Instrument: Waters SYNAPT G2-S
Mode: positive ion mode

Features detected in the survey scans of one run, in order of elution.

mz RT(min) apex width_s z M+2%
280.092 8.73 4.5e2 24 - -
329.103 8.73 5.1e2 4 - -
876.200 8.73 7.7e2 3 - -
405.158 8.73 6.0e2 8 - -
290.098 8.73 4.4e2 7 - -
186.055 8.75 7.8e2 12 - -
325.207 8.75 4.7e2 4 - -
440.202 8.75 4.5e2 4 - -
981.249 8.75 4.4e2 3 - -
506.208 8.76 6.1e2 3 - -
559.238 8.76 5.5e2 4 - -
338.158 8.76 4.9e2 17 - -
252.119 8.77 4.2e2 7 - -
723.355 8.78 4.1e2 6 - -
466.227 8.79 6.1e2 3 1 -
365.100 8.79 8.2e2 12 - -
434.191 8.80 4.7e2 4 - -
110.070 8.80 4.6e2 3 - -
611.171 8.80 4.4e2 7 - -
111.090 8.81 6.0e2 4 - -
1054.284 8.82 7.4e2 4 - -
329.107 8.83 5.8e2 1 - -
277.114 8.83 4.2e2 5 - -
835.220 8.83 7.8e2 3 - -
258.274 8.83 5.8e2 5 - -
213.094 8.83 4.7e2 6 - -
166.084 8.83 4.5e2 6 - -
225.121 8.83 4.2e2 2 - -
135.042 8.84 5.5e2 3 - -
378.159 8.84 5.2e2 17 - -
910.228 8.84 4.8e2 2 - -
375.093 8.84 4.6e2 2 - -
603.267 8.84 5.3e2 5 - -
630.266 8.84 4.9e2 5 - -
352.209 8.84 4.4e2 5 - -
1056.275 8.85 6.6e2 2 - -
409.175 8.85 5.9e2 12 - -
335.337 8.85 4.5e2 2 - -
752.224 8.85 5.6e2 7 - -
528.258 8.85 4.6e2 13 - -
554.370 8.85 4.2e2 8 - -
324.140 8.86 5.7e2 5 - -
275.093 8.87 5.5e2 6 - -
364.135 8.87 4.7e2 6 - -
537.257 8.87 5.5e2 6 - -
984.261 8.91 5.1e2 5 - -
242.280 8.92 7.1e2 3 - -
395.187 8.92 8.4e2 22 - -
268.295 8.92 7.2e2 7 - -
195.118 8.92 7.0e2 3 - -
576.265 8.92 6.0e2 8 - -
598.311 8.92 5.3e2 3 - -
626.322 8.92 4.6e2 16 - -
412.211 8.93 5.0e2 8 - -
339.223 8.93 5.1e2 2 - -
368.172 8.93 4.9e2 2 - -
652.316 8.93 4.9e2 5 1 -
1130.291 8.93 4.8e2 8 - -
909.232 8.93 5.8e2 2 - -
258.276 8.93 5.4e2 11 - -
572.224 8.93 5.0e2 2 - -
510.244 8.93 4.6e2 5 - -
368.177 8.94 4.4e2 7 - -
200.089 8.94 4.3e2 15 - -
608.289 8.95 4.1e2 4 - -
422.187 8.95 7.2e2 10 - -
980.268 8.95 5.8e2 4 - -
981.276 8.96 6.0e2 4 - -
363.154 8.96 4.6e2 9 - -
326.201 8.96 4.3e2 6 - -
559.231 8.96 6.5e2 6 - -
723.348 8.96 4.4e2 5 - -
440.195 8.96 4.1e2 4 - -
435.171 8.98 7.1e2 21 - -
149.024 8.98 6.4e2 8 - -
391.150 8.98 4.9e2 7 - -
527.274 8.98 4.3e2 11 - -
751.225 8.99 8.4e2 4 - -
501.189 8.99 6.3e2 6 - -
1058.277 8.99 4.5e2 3 - -
432.171 9.00 7.5e2 16 - -
236.088 9.01 5.6e2 13 - -
493.221 9.01 5.3e2 6 - -
536.156 9.01 5.2e2 2 - -
581.284 9.01 5.1e2 7 - -
297.139 9.01 4.6e2 16 - -
486.178 9.01 4.2e2 3 - -
1130.298 9.02 4.2e2 19 - -
329.105 9.02 5.1e2 2 - -
277.114 9.02 5.0e2 2 - -
111.090 9.03 6.1e2 7 - -
685.195 9.04 8.0e2 4 - -
479.203 9.04 7.7e2 3 - -
364.138 9.04 4.5e2 12 - -
280.093 9.04 5.6e2 9 - -
375.091 9.04 5.3e2 17 - -
1054.282 9.04 6.3e2 5 - -
280.111 9.04 5.6e2 3 - -
170.975 9.05 4.1e2 8 - -
625.306 9.05 4.7e2 5 - -
